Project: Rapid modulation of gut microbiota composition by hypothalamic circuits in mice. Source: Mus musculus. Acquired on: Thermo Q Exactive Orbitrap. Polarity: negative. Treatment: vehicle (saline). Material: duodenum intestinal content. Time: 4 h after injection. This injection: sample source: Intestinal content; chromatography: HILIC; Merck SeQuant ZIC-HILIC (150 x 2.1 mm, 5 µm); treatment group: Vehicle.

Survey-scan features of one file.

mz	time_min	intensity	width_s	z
140.9874	1.24	1.1e5	13	-
222.0122	1.24	9.8e4	10	-
91.0111	1.24	6.6e4	60	-
107.9951	1.24	4.5e4	13	-
125.0369	1.24	3.5e4	16	-
146.0372	1.24	3.0e4	16	-
201.1139	1.29	8.2e5	10	-
166.9947	1.29	7.9e5	23	-
227.1294	1.29	5.3e5	13	-
134.0009	1.29	4.2e5	16	-
218.9656	1.29	3.6e5	26	-
79.9576	1.29	2.8e5	16	-
436.2554	1.29	2.3e5	10	-
101.0254	1.29	2.2e5	13	-
269.1394	1.29	1.3e5	13	-
220.9630	1.29	1.2e5	23	-
126.9304	1.29	1.2e5	16	-
346.1509	1.29	1.0e5	13	-
449.2547	1.29	9.6e4	30	-
556.3320	1.29	8.9e4	23	-
126.9063	1.29	5.6e4	16	-
287.0358	1.35	7.9e5	13	-
373.2598	1.35	7.6e5	20	-
287.1863	1.35	7.1e5	16	-
235.0650	1.35	6.6e5	20	-
71.0139	1.35	4.1e5	13	-
387.2392	1.35	3.8e5	13	-
371.2442	1.35	3.0e5	13	-
348.1666	1.35	2.8e5	10	-
159.0674	1.35	2.0e5	20	-
227.0931	1.35	2.0e5	16	-
369.2285	1.35	1.7e5	13	-
255.1239	1.35	1.5e5	16	-
471.3114	1.35	1.4e5	13	-
367.2131	1.35	1.0e5	13	-
213.0774	1.35	1.0e5	19	-
241.1445	1.35	1.0e5	16	-
100.0050	1.35	7.9e4	13	-
215.0056	1.35	6.2e4	20	-
133.0155	1.40	7.4e5	13	-
